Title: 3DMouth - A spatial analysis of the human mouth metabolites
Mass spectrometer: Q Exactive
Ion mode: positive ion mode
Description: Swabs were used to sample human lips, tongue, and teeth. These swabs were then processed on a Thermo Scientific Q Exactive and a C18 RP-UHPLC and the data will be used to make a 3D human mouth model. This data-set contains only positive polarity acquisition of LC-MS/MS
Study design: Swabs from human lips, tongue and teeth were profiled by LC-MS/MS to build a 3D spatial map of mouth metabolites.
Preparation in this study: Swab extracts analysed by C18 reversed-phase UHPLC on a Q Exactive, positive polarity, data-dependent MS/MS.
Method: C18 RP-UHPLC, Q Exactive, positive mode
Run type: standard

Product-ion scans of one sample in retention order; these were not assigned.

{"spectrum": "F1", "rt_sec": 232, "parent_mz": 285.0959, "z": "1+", "mzs": [285.095, 156.013, 239.092, 186.223, 184.209, 240.913, 84.961, 90.978, 281.916, 204.088, 103.880], "intensities": [999, 79, 61, 59, 59, 58, 42, 41, 40, 34, 31]}

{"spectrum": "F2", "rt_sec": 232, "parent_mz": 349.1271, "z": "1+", "mzs": [349.126, 173.071, 90.978, 282.906, 232.930, 111.046, 155.072, 160.082], "intensities": [999, 153, 119, 41, 38, 33, 31, 27]}

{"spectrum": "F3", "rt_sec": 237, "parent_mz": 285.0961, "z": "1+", "mzs": [285.094, 240.914, 84.961, 263.907, 152.954, 133.057, 118.030], "intensities": [999, 162, 37, 35, 32, 31, 30]}

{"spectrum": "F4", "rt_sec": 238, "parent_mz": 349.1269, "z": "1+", "mzs": [349.127, 173.071, 90.978, 217.108, 282.912, 220.937, 217.088, 257.127, 120.050, 137.182, 214.802, 103.977], "intensities": [999, 155, 146, 47, 41, 36, 34, 30, 29, 29, 29, 27]}

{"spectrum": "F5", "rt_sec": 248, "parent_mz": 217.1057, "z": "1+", "mzs": [217.106, 155.070, 173.081, 111.044, 129.055, 83.050, 101.061, 156.076, 199.100, 174.084, 127.077, 172.955, 89.061, 194.946, 172.136, 190.956, 87.045, 112.049], "intensities": [999, 936, 675, 465, 190, 145, 100, 91, 83, 62, 59, 55, 55, 54, 47, 44, 43, 40]}

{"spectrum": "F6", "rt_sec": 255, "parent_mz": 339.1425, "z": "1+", "mzs": [339.142, 293.141, 80.949, 217.109, 315.893, 294.278], "intensities": [999, 242, 132, 59, 48, 43]}

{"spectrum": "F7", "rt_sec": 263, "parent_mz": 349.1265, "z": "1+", "mzs": [349.127, 90.978, 173.071, 232.932, 173.084, 332.063, 338.869], "intensities": [999, 204, 142, 54, 53, 44, 40]}

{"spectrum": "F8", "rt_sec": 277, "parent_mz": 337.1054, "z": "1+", "mzs": [337.104, 87.045, 315.889, 319.028, 220.879, 100.084, 80.949, 78.890], "intensities": [999, 100, 98, 76, 72, 63, 56, 55]}

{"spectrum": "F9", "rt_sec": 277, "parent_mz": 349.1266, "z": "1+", "mzs": [349.127, 90.978, 113.061, 173.070, 173.083, 273.734, 140.918], "intensities": [999, 152, 77, 70, 50, 37, 31]}

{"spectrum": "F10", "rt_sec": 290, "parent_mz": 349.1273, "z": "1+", "mzs": [349.126, 90.977, 173.070, 220.937, 344.363, 186.833, 116.981], "intensities": [999, 249, 58, 37, 33, 32, 31]}

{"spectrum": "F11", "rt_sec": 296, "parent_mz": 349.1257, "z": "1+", "mzs": [349.127, 90.978, 173.070, 305.177, 203.758, 155.072, 217.779, 111.900, 75.938], "intensities": [999, 189, 65, 54, 39, 35, 32, 32, 28]}

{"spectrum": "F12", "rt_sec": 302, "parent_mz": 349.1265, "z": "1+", "mzs": [349.128, 90.978, 173.071, 155.072, 272.117, 277.199, 230.277], "intensities": [999, 172, 146, 47, 38, 35, 31]}

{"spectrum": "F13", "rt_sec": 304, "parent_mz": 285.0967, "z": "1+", "mzs": [285.094, 240.914, 84.961, 99.082, 258.923, 267.200, 107.098, 222.902, 217.110, 138.056, 167.928], "intensities": [999, 248, 58, 57, 45, 44, 43, 43, 42, 41, 40]}

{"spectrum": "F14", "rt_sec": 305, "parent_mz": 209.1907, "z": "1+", "mzs": [209.193, 153.127, 95.086, 125.098, 103.076, 192.102, 135.117, 83.086, 109.102, 121.103, 89.061, 107.087, 85.103, 80.949, 151.041, 167.145, 203.941, 149.062, 111.082, 84.961, 81.071, 154.132, 97.102, 123.118, 97.066, 135.081, 165.129, 93.071], "intensities": [999, 634, 534, 351, 319, 298, 278, 230, 217, 188, 187, 183, 182, 164, 153, 145, 141, 116, 115, 93, 63, 58, 54, 53, 52, 50, 49, 44]}

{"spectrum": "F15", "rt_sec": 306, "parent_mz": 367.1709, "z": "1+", "mzs": [367.173, 321.173, 90.978, 200.239, 253.184, 329.859, 165.956, 81.931, 95.115], "intensities": [999, 214, 66, 57, 44, 36, 33, 31, 29]}

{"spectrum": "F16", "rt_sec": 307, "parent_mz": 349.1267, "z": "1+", "mzs": [349.127, 281.180, 90.978, 173.071, 97.030, 82.946, 282.910, 155.073, 303.162, 264.903, 80.949, 220.936], "intensities": [999, 232, 199, 148, 56, 50, 50, 49, 45, 41, 40, 35]}

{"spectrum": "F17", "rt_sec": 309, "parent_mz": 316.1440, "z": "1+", "mzs": [269.100, 287.110, 270.102, 288.113, 268.097, 286.107], "intensities": [999, 594, 288, 172, 151, 88]}

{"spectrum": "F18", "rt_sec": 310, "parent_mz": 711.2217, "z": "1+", "mzs": [398.091, 416.101, 399.094, 316.085, 417.104, 334.096, 370.059], "intensities": [999, 398, 212, 157, 94, 73, 54]}

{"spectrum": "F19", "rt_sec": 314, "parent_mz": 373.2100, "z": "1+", "mzs": [268.097, 286.107, 269.100, 314.139, 287.115, 334.109], "intensities": [999, 652, 291, 220, 145, 48]}

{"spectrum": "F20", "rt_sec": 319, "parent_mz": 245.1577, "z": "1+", "mzs": [83.086, 124.087, 84.089, 114.092, 198.222, 155.107, 155.070, 199.225, 227.131], "intensities": [999, 445, 143, 139, 130, 96, 74, 50, 46]}

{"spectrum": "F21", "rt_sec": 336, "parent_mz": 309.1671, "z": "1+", "mzs": [263.164, 146.998, 142.940, 123.025, 84.961, 286.925, 186.126, 274.096, 118.899, 93.071], "intensities": [999, 505, 469, 418, 393, 299, 284, 264, 259, 239]}

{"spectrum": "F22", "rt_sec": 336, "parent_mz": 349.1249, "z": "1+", "mzs": [349.127, 90.978, 263.206, 173.071, 155.072, 331.230, 313.216, 287.201, 94.905, 282.912, 228.167], "intensities": [999, 176, 161, 143, 63, 47, 43, 41, 40, 35, 33]}

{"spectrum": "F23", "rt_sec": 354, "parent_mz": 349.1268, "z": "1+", "mzs": [349.127, 90.978, 173.071, 309.185, 125.008, 97.936, 95.087, 311.897, 115.998, 81.111, 91.096], "intensities": [999, 194, 112, 61, 44, 38, 33, 32, 27, 26, 25]}

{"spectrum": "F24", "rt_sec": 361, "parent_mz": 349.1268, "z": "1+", "mzs": [349.127, 90.978, 173.070, 155.072, 305.213, 82.946, 220.938, 174.072, 77.076], "intensities": [999, 146, 81, 59, 54, 50, 42, 37, 30]}

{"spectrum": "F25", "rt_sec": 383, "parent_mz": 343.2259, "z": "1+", "mzs": [163.075, 105.034, 343.224, 164.081, 106.038], "intensities": [999, 710, 701, 110, 62]}

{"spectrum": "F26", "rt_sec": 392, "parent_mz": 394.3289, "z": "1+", "mzs": [394.329, 349.240, 163.077, 169.795, 281.217, 159.069, 76.917, 146.842], "intensities": [999, 41, 22, 19, 19, 17, 16, 15]}

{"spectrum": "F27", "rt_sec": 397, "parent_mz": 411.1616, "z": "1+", "mzs": [301.146, 91.056, 80.949, 89.061, 140.069, 106.907], "intensities": [999, 930, 791, 772, 541, 438]}

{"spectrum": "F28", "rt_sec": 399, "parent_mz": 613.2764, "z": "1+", "mzs": [335.125, 301.146, 336.133], "intensities": [999, 223, 192]}

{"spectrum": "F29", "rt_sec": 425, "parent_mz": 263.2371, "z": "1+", "mzs": [263.241, 95.086, 109.102, 81.070, 121.101, 245.230, 83.086, 247.242, 135.117, 97.103, 149.135, 123.119, 163.150, 107.087, 93.071, 133.103, 119.087, 137.134, 97.066, 111.118, 147.119, 175.150, 79.055, 161.134, 173.082, 155.072, 165.166, 246.233], "intensities": [999, 908, 637, 623, 454, 447, 431, 408, 407, 386, 380, 306, 291, 280, 270, 208, 204, 175, 161, 158, 110, 106, 104, 104, 95, 85, 84, 81]}

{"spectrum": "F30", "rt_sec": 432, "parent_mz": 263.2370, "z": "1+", "mzs": [95.086, 81.070, 109.102, 245.226, 121.101, 135.117, 83.086, 149.133, 123.118, 107.086, 97.103, 247.246, 163.150, 133.103, 119.087, 161.135, 93.071, 137.134, 175.149, 246.232, 97.066, 177.166, 111.082, 147.118, 105.071, 155.072, 173.082, 165.165], "intensities": [999, 715, 619, 598, 379, 374, 319, 317, 301, 287, 249, 248, 229, 195, 182, 178, 176, 164, 129, 95, 93, 92, 82, 80, 78, 72, 72, 70]}
